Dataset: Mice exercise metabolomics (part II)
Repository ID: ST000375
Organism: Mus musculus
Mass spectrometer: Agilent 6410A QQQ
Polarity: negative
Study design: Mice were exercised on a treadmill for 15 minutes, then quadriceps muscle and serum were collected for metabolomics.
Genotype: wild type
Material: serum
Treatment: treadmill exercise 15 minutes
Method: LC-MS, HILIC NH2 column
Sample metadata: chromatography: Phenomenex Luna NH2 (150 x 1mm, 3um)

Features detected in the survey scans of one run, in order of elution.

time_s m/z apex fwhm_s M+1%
615 176.046 1.5e3 98 -
615 193.053 1.3e3 46 -
615 301.092 1.3e3 13 -
615 92.928 1.0e3 7 -
615 635.108 8.4e2 18 -
616 324.096 1.2e3 34 -
616 332.106 1.1e3 6 -
616 371.008 9.9e2 19 -
616 633.112 8.5e2 27 -
617 319.057 3.4e3 30 14
617 129.020 9.2e2 7 -
617 939.199 8.8e2 15 39
617 129.093 8.2e2 16 -
618 621.134 9.2e2 15 -
618 241.217 9.2e2 20 -
619 701.190 1.7e3 24 -
619 675.094 1.6e3 17 31
619 136.894 1.0e3 28 -
619 430.964 9.3e2 13 -
621 254.081 3.3e3 12 -
621 146.082 2.0e3 12 -
621 285.105 1.7e3 22 -
621 359.041 1.3e3 11 -
621 434.974 1.0e3 24 -
621 735.051 8.7e2 22 -
621 88.041 8.4e2 10 -
622 412.991 3.5e3 25 13
622 458.226 2.6e3 8 30
622 212.024 1.3e3 15 -
622 356.035 1.3e3 25 -
622 256.077 1.3e3 11 -
622 222.017 9.8e2 19 -
622 373.004 9.2e2 14 -
622 216.093 9.0e2 7 -
623 377.015 1.9e3 31 -
623 298.990 1.5e3 19 -
623 116.968 1.4e3 10 -
623 276.061 9.9e2 7 -
623 168.964 8.3e2 18 -
623 316.121 8.1e2 7 -
624 412.989 3.4e3 18 14
624 208.071 1.2e3 27 -
625 416.992 1.5e3 14 -
625 205.018 1.5e3 30 -
625 413.072 9.4e2 11 -
625 438.163 8.5e2 9 -
625 227.202 8.2e2 46 -
626 470.948 1.4e3 28 -
626 474.948 9.5e2 13 -
628 270.976 2.2e3 19 -
628 472.947 1.8e3 28 -
628 416.998 1.0e3 8 -
628 193.006 9.8e2 28 -
629 116.969 1.8e3 16 -
629 256.234 1.1e3 11 -
629 405.076 9.3e2 17 -
630 383.115 2.6e3 15 21
630 185.994 1.1e3 8 -
630 419.087 9.5e2 21 -
630 233.003 9.2e2 14 -
631 309.102 1.3e3 6 -
631 171.141 1.1e3 7 -
631 112.053 8.7e2 34 -
632 216.099 2.4e3 16 -
632 288.987 1.6e3 22 -
632 129.036 1.4e3 9 -
632 145.061 1.1e3 14 -
632 168.966 8.5e2 23 -
633 324.099 9.0e2 10 -
633 413.081 9.0e2 15 -
633 321.057 8.0e2 9 -
634 249.038 2.8e3 13 14
634 285.101 1.8e3 36 -
634 199.806 1.4e3 44 -
634 121.030 9.1e2 58 -
635 181.027 2.6e3 19 -
635 256.238 1.1e3 38 -
635 474.946 9.0e2 10 -
635 118.973 8.6e2 5 -
636 274.055 1.7e3 36 -
637 181.023 2.2e3 15 -
638 173.027 1.2e3 12 -
638 189.042 8.7e2 7 -
639 345.087 9.7e2 9 -
640 176.984 2.8e3 96 -
640 258.847 1.5e3 14 -
640 171.139 1.3e3 66 -
640 252.066 1.1e3 21 -
641 152.939 1.9e3 33 -
641 250.837 8.2e2 23 -
642 185.023 2.5e3 9 -
642 116.970 2.4e3 67 -
642 154.946 1.7e3 33 -
642 208.072 1.1e3 13 -
642 232.923 1.1e3 17 -
642 270.796 8.6e2 19 -
643 152.885 1.9e3 31 -
643 149.046 1.6e3 11 -
643 248.044 1.0e3 41 -
644 198.963 1.0e3 31 -
644 116.036 9.2e2 11 -
644 325.020 8.4e2 26 -
645 197.808 2.7e3 102 -
645 94.926 2.3e3 29 -
645 200.889 1.5e3 25 -
645 208.937 1.5e3 16 -
645 725.487 8.1e2 7 -
646 92.929 3.3e3 35 -
646 150.887 1.7e3 34 -
647 238.886 1.3e3 26 -
647 256.237 1.2e3 42 -
647 112.052 9.4e2 23 -
647 266.805 9.1e2 27 -
647 230.986 9.1e2 31 -
648 198.893 2.1e3 30 -
648 258.849 1.5e3 14 -
648 321.122 1.3e3 5 -
648 233.001 1.1e3 22 -
648 233.053 9.4e2 19 -
648 231.063 9.4e2 7 -
649 256.851 1.7e3 27 -
649 188.940 1.5e3 28 -
649 232.924 1.1e3 10 -
649 246.981 8.4e2 15 -
650 181.020 1.9e3 9 -
650 268.801 1.2e3 31 -
650 240.883 9.7e2 9 -
650 469.103 9.6e2 23 -
650 250.834 9.1e2 18 -
650 94.980 8.4e2 11 -
650 177.039 8.3e2 38 -
650 118.970 8.3e2 26 -
651 232.927 1.0e3 12 -
652 246.898 1.2e3 23 -
652 180.929 1.1e3 28 -
652 335.077 9.2e2 15 -
653 122.968 1.3e3 32 -
653 345.084 9.6e2 31 -
654 255.110 2.5e3 15 -
654 132.922 1.3e3 5 -
655 456.934 1.3e3 9 -
656 400.972 3.3e3 32 -
656 458.930 1.9e3 9 -
656 422.956 1.4e3 22 -
656 402.969 1.2e3 31 -
656 345.091 1.0e3 42 -
656 460.927 8.2e2 10 -
657 342.021 1.7e3 28 -
657 545.164 1.1e3 13 -
657 503.199 8.4e2 10 -
658 327.021 1.9e3 22 22
658 707.019 1.7e3 20 -
658 131.083 1.3e3 56 -
658 309.071 9.0e2 21 -
659 487.204 3.5e3 15 32
659 647.064 3.0e3 20 28
659 362.998 2.9e3 28 -
659 735.292 1.3e3 16 -
659 651.057 1.2e3 22 -
660 897.148 2.2e3 16 41
660 364.994 1.9e3 8 -
660 240.036 1.3e3 16 -
660 230.056 1.3e3 7 -
660 611.086 1.2e3 17 -
660 575.109 1.0e3 12 -
660 705.019 9.6e2 10 -
660 367.016 8.1e2 8 -
661 839.191 3.5e3 15 34
661 286.059 2.5e3 23 20
661 127.052 2.0e3 15 -
661 299.037 1.8e3 15 -
661 137.036 1.7e3 19 -
661 240.038 1.4e3 12 -
661 372.097 1.2e3 18 -
661 263.056 1.2e3 20 -
661 111.075 8.1e2 17 -
661 880.022 8.0e2 53 -
662 307.038 3.1e3 23 14
662 1085.282 2.1e3 12 43
662 218.055 1.5e3 16 -
662 593.101 1.4e3 16 -
662 389.107 1.2e3 18 -
662 1143.240 9.1e2 14 53
662 801.213 8.2e2 12 -
663 895.151 1.9e3 16 43
663 795.210 1.4e3 9 45
663 174.064 1.4e3 21 -
663 853.175 8.1e2 13 -
664 489.163 3.7e3 13 36
664 269.063 3.4e3 20 -
664 553.128 2.7e3 14 25
664 737.253 2.2e3 9 32
664 163.099 2.2e3 16 -
664 293.086 1.5e3 16 -
664 592.104 1.3e3 19 -
664 1145.237 1.1e3 17 -
664 152.083 1.1e3 16 -
664 955.109 1.0e3 19 -
665 182.113 2.2e3 15 -
665 164.085 1.8e3 15 -
